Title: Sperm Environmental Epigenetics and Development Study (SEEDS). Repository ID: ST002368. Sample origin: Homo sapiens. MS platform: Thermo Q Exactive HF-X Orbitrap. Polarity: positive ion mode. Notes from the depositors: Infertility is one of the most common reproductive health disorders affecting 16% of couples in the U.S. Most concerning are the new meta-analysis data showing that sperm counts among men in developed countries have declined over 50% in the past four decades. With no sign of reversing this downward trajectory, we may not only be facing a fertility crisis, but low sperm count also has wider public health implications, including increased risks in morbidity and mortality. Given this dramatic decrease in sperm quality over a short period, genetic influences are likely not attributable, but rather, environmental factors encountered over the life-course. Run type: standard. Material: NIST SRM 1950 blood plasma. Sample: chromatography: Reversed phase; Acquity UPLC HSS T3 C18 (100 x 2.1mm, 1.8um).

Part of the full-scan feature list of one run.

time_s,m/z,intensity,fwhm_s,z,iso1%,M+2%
349,126.055,7.4e5,18,-,-,-
349,116.984,6.9e5,31,-,-,-
349,137.058,2.4e5,256,-,-,-
349,128.082,1.8e5,178,-,-,-
349,180.100,1.8e5,8,-,-,-
349,141.077,1.6e5,35,-,-,-
349,137.992,1.5e5,23,-,-,-
349,255.970,1.2e5,15,-,-,-
351,197.129,4.7e6,6,-,-,-
351,149.017,2.7e5,15,-,-,-
352,183.027,1.8e5,45,-,-,-
352,82.026,1.6e5,35,-,-,-
352,115.087,1.4e5,31,-,-,-
354,166.985,9.4e6,20,-,-,-
354,150.969,7.1e6,18,-,-,-
354,305.157,4.2e6,5,-,-,-
354,207.099,2.0e5,15,-,-,-
354,226.952,1.9e5,23,-,-,-
354,205.016,1.7e5,48,-,-,-
354,127.112,1.4e5,29,-,-,-
355,163.981,1.8e5,8,-,-,-
355,174.128,1.7e5,132,-,-,-
355,154.048,1.5e5,28,-,-,-
355,184.973,1.4e5,15,-,-,-
357,170.021,1.5e6,9,-,-,-
357,148.039,6.4e5,9,-,-,-
357,164.990,3.5e5,45,-,-,-
357,140.071,2.0e5,198,-,-,-
357,173.033,1.8e5,9,-,-,-
358,140.032,1.5e5,70,-,-,-
358,313.143,1.4e5,17,-,-,-
358,297.046,1.3e5,11,-,-,-
360,127.050,3.7e5,40,-,-,-
360,157.086,2.4e5,83,-,-,-
361,155.068,3.2e6,6,-,-,-
361,115.075,1.8e6,6,-,-,-
361,141.091,2.7e5,26,-,-,-
361,126.028,2.3e5,271,-,-,-
361,173.033,2.0e5,55,-,-,-
361,107.028,1.5e5,35,-,-,-
361,139.050,1.5e5,29,-,-,-
363,221.079,1.6e5,26,-,-,-
363,108.045,1.4e5,22,-,-,-
364,201.110,2.3e6,5,-,-,-
366,183.063,9.8e5,19,-,-,-
366,123.044,8.1e5,8,-,-,-
366,126.055,6.5e5,11,-,-,-
366,105.040,1.3e5,12,-,-,-
367,195.099,1.8e6,22,1,11,-
369,191.068,1.6e6,18,1,10,-
369,213.110,5.9e5,12,-,-,-
369,169.086,5.1e5,26,-,-,-
369,156.100,2.4e5,374,-,-,-
369,142.050,1.5e5,22,-,-,-
371,166.985,1.0e7,14,-,-,-
371,125.039,5.6e6,78,-,-,-
371,135.032,4.9e5,151,-,-,-
372,84.960,1.0e7,37,-,-,-
372,150.969,6.0e6,14,-,-,-
372,122.060,3.4e5,6,-,-,-
372,127.087,1.7e5,115,-,-,-
374,123.044,7.9e5,21,-,-,-
374,144.992,6.4e5,645,-,-,-
374,181.049,2.9e5,25,-,-,-
374,115.087,1.5e5,21,-,-,-
375,193.084,5.3e6,21,1,10,-
375,111.081,7.4e5,25,-,-,-
375,693.098,6.3e5,11,2,44,-
375,554.479,6.2e5,8,-,-,-
375,555.081,4.4e5,9,-,-,-
375,139.076,2.2e5,20,-,-,-
375,72.937,1.8e5,83,-,-,-
375,129.102,1.4e5,11,-,-,-
375,175.033,1.3e5,9,-,-,-
377,554.680,7.0e5,11,-,-,-
377,693.349,5.4e5,8,-,-,-
377,554.881,4.4e5,9,-,-,-
377,215.053,1.5e5,15,-,-,-
378,467.874,1.7e5,75,-,-,-
378,152.947,1.7e5,103,-,-,-
380,166.086,1.9e5,11,-,-,-
381,135.044,1.2e6,14,-,-,-
381,157.026,4.2e5,21,-,-,-
381,135.003,1.6e5,20,-,-,-
381,113.023,1.4e5,32,-,-,-
383,151.075,1.7e5,9,-,-,-
383,255.970,1.4e5,17,-,-,-
384,209.078,1.3e6,12,-,-,-
384,163.981,1.7e5,32,-,-,-
386,167.068,9.8e5,81,-,-,-
386,181.049,2.4e5,14,-,-,-
386,116.143,1.7e5,15,-,-,-
386,162.016,1.6e5,60,-,-,-
386,151.971,1.4e5,25,-,-,-
387,171.099,4.8e6,17,1,7,-
387,349.183,3.1e6,5,-,-,-
387,127.075,5.6e5,58,-,-,-
387,209.115,2.9e5,25,-,-,-
387,166.086,2.3e5,149,-,-,-
387,155.070,1.6e5,37,-,-,-
